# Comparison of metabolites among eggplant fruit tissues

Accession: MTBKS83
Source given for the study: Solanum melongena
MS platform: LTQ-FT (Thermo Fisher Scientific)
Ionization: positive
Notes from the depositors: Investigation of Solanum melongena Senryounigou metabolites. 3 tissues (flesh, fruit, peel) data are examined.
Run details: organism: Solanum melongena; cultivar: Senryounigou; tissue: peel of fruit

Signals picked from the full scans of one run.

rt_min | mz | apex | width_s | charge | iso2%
43.36 | 1133.794 | 1.5e3 | 16 | - | -
43.36 | 1120.755 | 1.5e3 | 97 | - | -
43.36 | 1102.620 | 1.4e3 | 97 | - | -
43.36 | 382.029 | 1.3e3 | 38 | - | -
43.36 | 775.516 | 1.2e3 | 22 | - | -
43.36 | 937.531 | 1.0e3 | 35 | - | -
43.36 | 286.650 | 8.0e2 | 16 | - | -
43.36 | 573.394 | 5.6e2 | 22 | - | -
43.40 | 377.041 | 2.2e3 | 93 | - | -
43.40 | 614.461 | 1.5e3 | 32 | - | -
43.40 | 1132.831 | 1.2e3 | 182 | - | -
43.40 | 266.232 | 1.1e3 | 74 | - | -
43.40 | 955.560 | 1.1e3 | 43 | - | -
43.40 | 550.828 | 1.1e3 | 22 | - | -
43.40 | 758.569 | 9.5e2 | 22 | - | -
43.40 | 590.354 | 8.4e2 | 19 | - | -
43.40 | 613.520 | 7.4e2 | 22 | - | -
43.40 | 954.672 | 6.4e2 | 27 | - | -
43.40 | 555.325 | 6.3e2 | 19 | - | -
43.40 | 810.852 | 5.9e2 | 62 | - | -
43.45 | 613.496 | 3.7e3 | 52 | 1 | 48
43.45 | 613.470 | 2.3e3 | 38 | 1 | -
43.45 | 1120.692 | 1.4e3 | 90 | - | -
43.45 | 1121.731 | 1.4e3 | 103 | - | -
43.45 | 613.445 | 1.3e3 | 57 | 1 | -
43.45 | 1104.705 | 1.3e3 | 120 | - | -
43.45 | 1133.656 | 1.2e3 | 43 | - | -
43.45 | 1132.572 | 9.8e2 | 93 | - | -
43.45 | 775.476 | 8.2e2 | 19 | - | -
43.45 | 702.474 | 6.7e2 | 16 | - | -
43.49 | 1118.634 | 1.9e3 | 57 | - | -
43.49 | 378.016 | 1.6e3 | 19 | - | -
43.49 | 1102.789 | 1.6e3 | 177 | - | -
43.49 | 775.560 | 1.6e3 | 41 | - | -
43.49 | 955.640 | 1.5e3 | 38 | - | -
43.49 | 613.432 | 1.5e3 | 41 | - | -
43.49 | 775.497 | 1.5e3 | 49 | - | -
43.49 | 955.657 | 1.2e3 | 35 | - | -
43.49 | 776.581 | 1.0e3 | 22 | - | -
43.49 | 1132.652 | 9.5e2 | 77 | - | -
